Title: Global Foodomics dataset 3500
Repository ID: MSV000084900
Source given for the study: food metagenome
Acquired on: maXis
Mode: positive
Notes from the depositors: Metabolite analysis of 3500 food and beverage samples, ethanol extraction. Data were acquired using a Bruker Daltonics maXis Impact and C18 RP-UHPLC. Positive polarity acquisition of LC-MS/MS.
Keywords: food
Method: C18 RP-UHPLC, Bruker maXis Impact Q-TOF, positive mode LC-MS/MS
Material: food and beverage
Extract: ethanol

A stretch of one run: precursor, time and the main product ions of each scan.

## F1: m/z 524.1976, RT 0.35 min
MZ|Height
365.1049|56
354.1085|48
345.1041|42
305.0720|105
273.0936|81
264.0732|51
263.0609|37
183.0838|119
183.0505|53
182.0814|853
174.0461|38
166.0580|138
165.0549|999
163.0603|53
147.0447|138
145.0491|41
137.0793|108
136.0763|888
129.1021|38
123.0441|193
119.0491|94
91.0414|43

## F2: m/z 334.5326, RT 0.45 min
MZ|Height
244.1652|309
240.1351|96
228.1710|68
226.1559|117
201.0858|61
183.1502|86
175.0899|73
173.0907|86
155.1182|89
149.0619|94
147.1138|269
141.1047|81
138.1296|66
130.0884|204
129.1025|770
127.0866|98
111.0939|64
110.0966|65
104.0524|74
85.0878|61
84.0822|999
70.0681|121

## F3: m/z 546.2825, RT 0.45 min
MZ|Height
546.2864|34
366.1097|149
365.1053|999
240.1326|42
231.0967|44
129.1021|160

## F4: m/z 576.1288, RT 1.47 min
MZ|Height
471.0376|59
453.0275|67
416.0848|139
415.0797|670
398.0731|71
397.0718|315
371.0934|115
358.0591|75
353.0804|66
345.1138|201
327.1029|194
272.0450|276
255.0398|70
254.0338|999
237.0248|53
236.0234|504
228.0532|146
218.0124|145
210.0437|381
192.0335|189
180.0647|53
105.0338|124

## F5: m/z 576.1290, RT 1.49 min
MZ|Height
453.0239|55
416.0834|168
415.0827|694
398.0737|84
397.0712|403
371.0929|164
353.0802|62
345.1129|168
328.1027|53
327.1001|289
273.0487|67
272.0440|267
255.0341|64
254.0334|999
236.0247|477
228.0539|274
218.0130|206
210.0448|292
192.0325|166
180.0666|71
174.0242|67
105.0346|91

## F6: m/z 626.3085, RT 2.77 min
MZ|Height
624.0355|239
623.0320|999
622.0301|57
559.0190|45
541.0070|121
540.0082|33
512.3309|37
478.9926|34
384.2725|94

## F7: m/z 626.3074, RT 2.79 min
MZ|Height
624.0364|248
623.0324|999
622.0294|52
559.0234|56
542.0116|33
541.0098|118
478.9883|37
384.2724|76

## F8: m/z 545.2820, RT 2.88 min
MZ|Height
529.2994|87
528.2964|414
527.2928|999
465.2922|86
430.2378|108
426.2455|96
406.2093|83
405.7094|220
311.1817|224
294.1555|199
284.1242|238
283.1845|84
269.1585|67
264.1508|107
218.1222|68
217.1193|226
212.1026|110
172.1105|87
169.0987|101
155.0836|111
141.1045|136
129.1008|140

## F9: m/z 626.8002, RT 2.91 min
MZ|Height
625.0282|71
624.0339|999
623.0314|476
622.0266|41
560.0372|30
559.0179|72
542.0127|62
541.0073|52
513.3152|90
479.9897|36
477.9892|33
457.9896|34
421.1462|35
420.1527|36
415.9695|41
385.2556|265
369.1434|34
368.2314|38
241.0829|78
175.1223|40
101.0721|40
84.0455|39

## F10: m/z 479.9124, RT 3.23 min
MZ|Height
471.1715|187
398.2034|258
342.1299|398
251.1504|155
245.0766|90
243.1444|154
239.1136|193
227.1036|186
226.1185|412
223.1550|223
211.1155|99
209.0922|609
199.1806|158
199.1083|217
184.1084|307
183.1133|141
162.1021|111
130.1058|101
129.1029|999
110.0722|880
86.0979|647
84.0826|265

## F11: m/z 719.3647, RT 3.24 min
MZ|Height
719.3633|999
709.2785|131
645.8358|95
606.2777|128
589.2937|185
575.2982|102
471.1721|85
398.2025|214
342.1299|89
341.2181|152
261.1418|108
243.1454|486
239.1146|82
227.1760|344
227.1040|81
226.1194|366
209.0923|226
199.1794|315
184.1078|94
129.1029|358
110.0721|369
86.0982|243

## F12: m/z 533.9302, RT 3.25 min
MZ|Height
522.2585|106
506.2475|132
505.9169|145
398.2054|147
342.1288|166
325.2133|151
317.1863|140
307.1999|135
277.1907|268
261.1440|118
239.1144|114
230.1383|401
226.1178|208
223.1570|106
212.1287|355
209.0922|208
194.1189|154
164.1057|189
148.0603|105
129.1021|394
110.0721|999
86.0980|286

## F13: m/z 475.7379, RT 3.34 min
MZ|Height
449.2534|193
430.1972|207
412.1838|150
394.1708|203
376.1619|223
364.1614|218
338.1712|299
269.1253|171
243.1344|873
241.1222|171
226.0913|170
225.0868|999
224.0948|191
206.0802|182
197.1284|627
197.0919|485
132.1024|960
130.0503|164
112.0874|177
102.0565|511
86.0982|542
84.0458|342

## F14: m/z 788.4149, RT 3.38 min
MZ|Height
788.4152|999
772.3842|43
737.8478|52
737.3488|77
675.3278|87
658.3069|47
241.1299|46

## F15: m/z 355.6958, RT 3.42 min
MZ|Height
320.1667|86
271.1520|130
254.1264|252
240.1318|120
222.1259|79
217.0994|78
212.1096|98
200.0721|95
195.0783|208
184.0716|75
172.0750|76
167.0819|137
147.1150|232
130.0861|278
129.1041|428
120.0825|999
112.0883|117
103.0564|220
102.0565|266
86.0961|115
84.0831|490
84.0460|385

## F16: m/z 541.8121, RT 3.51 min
MZ|Height
530.2914|139
512.2788|98
502.3012|55
431.2210|63
303.1272|79
297.1865|47
245.1299|205
244.1290|999
227.1018|143
226.1208|45
216.1342|182
216.0986|173
198.1209|80
181.0597|45
147.0760|465
130.0492|130
129.1018|168
110.0716|48
105.0679|91
84.0826|50
84.0460|43
70.0676|52

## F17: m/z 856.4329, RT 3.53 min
MZ|Height
856.4317|232
709.3798|70
645.3284|71
644.3262|356
643.3235|999
611.3176|36
610.3137|129
497.2735|76
497.2301|70
496.2723|252
468.2771|66
398.2084|116
397.2048|550
370.2123|48
369.2102|209
285.1246|79
284.1213|577
256.1268|48
247.1269|36
214.1163|62
186.1223|88
155.0806|66

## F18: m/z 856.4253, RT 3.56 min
MZ|Height
856.4263|223
710.3781|32
709.3745|73
645.3242|69
644.3210|338
643.3179|999
611.3143|39
610.3088|116
497.2688|67
497.2273|53
496.2675|231
468.2743|52
398.2040|114
397.2007|480
370.2095|33
369.2071|165
285.1216|60
284.1189|489
256.1244|37
214.1143|51
186.1203|80
155.0789|62

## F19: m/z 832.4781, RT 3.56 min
MZ|Height
832.4771|999
686.3724|60
650.3663|54
649.3620|195
648.3608|479
574.2977|40
573.2926|103
503.2648|36
502.2571|106
474.2629|47
460.2074|29
424.2565|51
423.2518|152
410.2333|67
390.1766|62
389.1762|273
361.1805|47
243.1399|46
227.1173|42
226.1138|326
198.1207|46
147.1125|32

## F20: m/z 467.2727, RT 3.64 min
MZ|Height
390.1839|99
389.1806|436
375.2124|125
292.1283|107
274.1187|66
264.1339|223
249.1609|99
248.1596|172
247.1087|137
246.1227|71
242.1861|90
227.1209|127
226.1179|999
198.1234|322
185.1289|73
157.1333|519
136.0760|232
129.1027|622
115.0872|263
86.0983|256
84.0825|141
70.0673|116

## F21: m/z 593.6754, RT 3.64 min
MZ|Height
556.3431|128
524.3164|135
443.2619|131
426.2394|100
425.2501|182
408.2249|101
407.2371|83
354.2138|107
327.2009|89
326.1803|89
245.1302|166
244.1277|999
233.1262|100
227.1026|135
226.1173|230
198.1215|97
169.1334|97
147.0756|345
130.0490|96
129.1028|277
84.0818|80
70.0675|133

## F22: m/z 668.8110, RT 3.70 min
MZ|Height
622.0329|85
617.3208|55
548.2507|117
547.7479|162
499.2177|169
498.7163|543
498.2126|999
489.7022|77
449.7314|110
449.2245|254
417.2458|136
379.1039|62
342.2020|91
288.1988|74
244.1332|75
243.1344|670
225.1254|74
216.1425|108
215.1397|873
212.1013|126
197.1280|119
86.0985|66

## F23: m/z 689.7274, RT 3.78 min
MZ|Height
524.3184|119
504.2452|105
503.2487|102
425.2481|121
399.2048|130
386.2026|206
369.1759|110
354.2130|109
245.1314|110
244.1294|999
243.1335|226
243.1106|198
240.1345|164
239.1517|158
229.1017|136
227.1031|122
226.1196|144
201.1224|127
201.1079|114
173.1284|249
147.0770|266
129.1027|253

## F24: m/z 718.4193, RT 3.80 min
MZ|Height
621.3732|75
612.8441|77
612.3436|115
525.3197|70
524.3202|165
514.7821|115
514.2830|152
504.2456|128
425.2509|146
354.2152|152
310.2129|88
245.1317|132
244.1293|999
227.1025|60
226.1185|122
213.1601|133
198.1271|63
197.1278|192
185.1650|171
169.1337|358
147.0771|151
70.0671|63

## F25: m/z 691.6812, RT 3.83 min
MZ|Height
670.2771|61
669.8258|62
363.1777|103
335.1973|96
325.2084|72
317.1862|88
315.1736|182
314.1708|999
307.2020|111
296.1613|68
277.1907|106
266.1259|95
244.1294|93
235.1196|104
230.1376|113
218.1220|65
217.1187|662
212.1256|83
207.1234|61
196.1344|71
183.1505|62
110.0713|127

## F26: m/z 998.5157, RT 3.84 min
MZ|Height
998.5158|999
982.4893|81
981.4924|108
852.4530|84
851.4704|112
830.4152|110
829.4133|242
828.4065|482
738.4197|143
737.4179|369
681.3605|100
625.3390|204
624.3339|526
596.3413|155
567.3160|141
525.2668|266
455.2314|104
454.2313|472
426.2355|91
356.1634|133
355.1603|487
226.1194|186

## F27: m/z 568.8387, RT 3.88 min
MZ|Height
469.2489|114
468.2460|322
440.2508|57
371.1924|39
340.2046|34
339.2029|253
243.1370|52
231.1176|132
230.1144|999
227.1211|55
226.1192|488
213.0871|157
198.1213|63
197.1316|43
183.1495|39
169.1352|40
133.0620|89
129.1025|153
115.0888|39
86.0974|57
84.0839|37
70.0679|78

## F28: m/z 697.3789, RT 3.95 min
MZ|Height
697.3795|648
649.3931|270
648.8931|843
648.3911|999
639.8801|104
628.4179|158
591.3787|125
590.8779|147
539.3230|89
534.8364|169
534.3351|221
492.2934|149
491.7908|180
478.2941|102
477.7934|157
387.2746|123
311.2088|92
229.1190|169
226.1187|109
201.1246|537
175.1201|170
86.0983|139

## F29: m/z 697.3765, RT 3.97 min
MZ|Height
697.3767|646
649.3912|310
648.8898|871
648.3883|999
639.8729|115
628.4139|179
591.3794|143
590.8738|160
534.8359|152
534.3350|169
500.3567|129
492.2886|122
491.7869|229
477.7904|189
387.2742|124
288.2027|111
244.1275|114
229.1177|173
226.1182|134
201.1240|587
175.1182|213
86.0979|99

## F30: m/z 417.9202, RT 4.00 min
MZ|Height
369.2504|91
329.2159|294
321.1541|127
311.2094|174
295.1648|119
275.1493|180
261.1234|95
256.1648|185
254.1508|127
239.1503|309
235.1418|162
233.1269|257
230.1500|318
212.1388|125
210.1607|127
185.1018|89
181.1351|106
137.0796|107
136.0762|999
129.1026|720
84.0824|147
70.0669|190
